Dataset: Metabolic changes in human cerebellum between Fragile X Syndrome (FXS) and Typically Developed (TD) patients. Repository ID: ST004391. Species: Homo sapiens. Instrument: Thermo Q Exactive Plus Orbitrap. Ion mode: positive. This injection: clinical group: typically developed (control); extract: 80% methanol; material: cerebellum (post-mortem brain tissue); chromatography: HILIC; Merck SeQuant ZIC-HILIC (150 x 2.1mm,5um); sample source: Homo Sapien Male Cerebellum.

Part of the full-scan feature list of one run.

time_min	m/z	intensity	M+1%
4.49	174.112	2.3e4	-
4.49	84.045	2.0e4	-
4.49	133.101	1.7e4	-
4.52	90.055	3.7e4	-
4.52	152.107	2.5e4	-
4.52	165.102	2.0e4	-
4.54	202.107	1.3e5	-
4.54	709.489	5.2e4	-
4.57	115.087	5.6e4	-
4.57	124.087	5.3e4	-
4.57	333.177	3.4e4	-
4.57	158.992	2.9e4	-
4.57	536.165	2.9e4	-
4.57	120.066	2.6e4	-
4.57	173.165	2.3e4	-
4.57	184.133	2.2e4	-
4.57	186.008	1.9e4	-
4.59	144.065	1.0e5	-
4.59	156.158	2.6e4	-
4.59	231.111	2.6e4	-
4.59	192.138	2.5e4	-
4.59	160.116	2.4e4	-
4.62	213.991	3.3e4	-
4.62	512.415	2.7e4	-
4.64	259.049	5.0e4	-
4.64	86.072	4.0e4	-
4.64	113.112	3.1e4	-
4.64	156.977	2.2e4	-
4.64	219.185	1.9e4	-
4.66	152.022	1.6e5	-
4.66	166.072	1.4e5	-
4.66	235.973	5.2e4	-
4.66	157.984	3.7e4	-
4.66	186.196	3.6e4	-
4.66	258.170	3.5e4	-
4.66	249.107	2.9e4	-
4.66	155.093	2.6e4	-
4.69	228.122	8.9e4	-
4.69	124.087	5.6e4	-
4.69	241.180	3.6e4	-
4.69	230.175	2.8e4	-
4.69	370.233	2.7e4	-
4.69	167.107	2.6e4	-
4.69	222.149	2.1e4	-
4.71	190.050	3.6e4	-
4.71	129.066	2.9e4	-
4.71	335.174	2.8e4	-
4.71	200.164	2.7e4	-
4.71	180.138	2.1e4	-
4.74	128.071	3.8e4	-
4.74	137.107	2.6e4	-
4.74	759.221	2.4e4	-
4.74	753.517	2.3e4	-
4.76	86.060	1.5e5	-
4.76	87.056	2.8e4	-
4.76	150.091	2.7e4	-
4.76	217.027	2.7e4	-
4.76	489.360	2.5e4	-
4.76	155.047	2.3e4	-
4.76	98.060	2.2e4	-
4.79	298.114	1.4e5	-
4.79	166.080	1.2e5	-
4.79	166.079	1.1e5	-
4.79	107.049	8.0e4	-
4.79	209.068	5.3e4	-
4.79	166.077	4.6e4	-
4.79	120.076	4.6e4	-
4.79	392.287	3.4e4	-
4.79	226.024	3.3e4	-
4.81	143.081	1.5e5	-
4.81	190.086	9.9e4	-
4.81	210.050	8.9e4	-
4.81	144.081	8.6e4	-
4.81	219.033	7.5e4	-
4.81	215.094	5.2e4	-
4.81	263.032	4.5e4	-
4.81	306.054	4.0e4	-
4.81	409.066	2.5e4	-
4.81	73.077	2.4e4	-
4.81	302.196	2.4e4	-
4.81	142.142	2.0e4	-
4.81	198.112	1.8e4	-
4.83	149.060	1.4e5	-
4.83	131.049	1.3e5	-
4.83	304.059	1.3e5	-
4.83	255.145	1.2e5	-
4.83	212.085	7.9e4	-
4.83	167.083	6.2e4	-
4.83	207.113	4.8e4	-
4.83	134.081	4.8e4	-
4.83	88.079	3.8e4	-
4.83	300.195	3.6e4	-
4.83	212.080	3.3e4	-
4.83	610.183	2.7e4	-
4.83	195.088	2.4e4	-
4.83	121.078	2.4e4	-
4.83	219.043	2.2e4	-
4.83	133.063	2.1e4	-
4.83	104.037	2.1e4	-
4.83	227.175	2.0e4	-
